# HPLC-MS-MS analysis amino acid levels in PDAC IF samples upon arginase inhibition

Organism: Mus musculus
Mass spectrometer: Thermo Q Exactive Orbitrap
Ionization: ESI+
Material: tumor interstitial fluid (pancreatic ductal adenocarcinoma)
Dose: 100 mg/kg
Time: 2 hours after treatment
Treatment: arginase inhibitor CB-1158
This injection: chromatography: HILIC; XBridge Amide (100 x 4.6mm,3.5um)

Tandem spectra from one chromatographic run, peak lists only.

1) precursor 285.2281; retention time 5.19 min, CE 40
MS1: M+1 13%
peak 59.0607 100

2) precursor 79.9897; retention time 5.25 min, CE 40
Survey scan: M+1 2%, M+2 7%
peak 50.3119 88
peak 57.7685 100
peak 61.8478 87
peak 63.9869 93
peak 75.0355 95

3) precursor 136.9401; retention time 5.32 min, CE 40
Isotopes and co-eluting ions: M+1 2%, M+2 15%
peak 58.8897 100

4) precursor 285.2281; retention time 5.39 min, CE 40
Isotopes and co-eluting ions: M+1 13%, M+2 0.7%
peak 59.0607 100

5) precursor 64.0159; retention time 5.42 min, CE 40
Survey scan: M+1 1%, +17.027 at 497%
peak 50.7554 58
peak 56.4460 100

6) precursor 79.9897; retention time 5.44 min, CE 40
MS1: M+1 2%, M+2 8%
peak 52.1549 85
peak 53.0218 82
peak 55.4567 88
peak 59.0346 92
peak 59.9902 91
peak 62.9729 86
peak 68.8433 100

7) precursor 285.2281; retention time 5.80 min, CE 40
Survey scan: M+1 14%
peak 59.0607 100

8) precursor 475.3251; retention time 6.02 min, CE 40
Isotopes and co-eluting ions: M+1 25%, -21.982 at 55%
peak 457.3154 1
peak 475.3255 100

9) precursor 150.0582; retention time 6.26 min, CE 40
peak 56.0497 92
peak 94.0655 49
peak 104.0529 100
peak 122.0599 40
peak 132.1024 47
peak 133.0312 48
peak 150.0550 77

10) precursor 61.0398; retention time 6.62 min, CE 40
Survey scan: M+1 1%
peak 54.1575 2
peak 61.0399 100

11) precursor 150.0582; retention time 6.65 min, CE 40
peak 56.0497 100
peak 58.0653 25
peak 61.0109 49
peak 84.9015 31
peak 86.0599 95
peak 91.0541 99
peak 98.0234 69
peak 104.0529 99
peak 132.1020 53
peak 145.9234 27
peak 150.0546 49

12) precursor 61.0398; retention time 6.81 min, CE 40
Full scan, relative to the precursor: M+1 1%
peak 51.7154 1
peak 61.0399 100
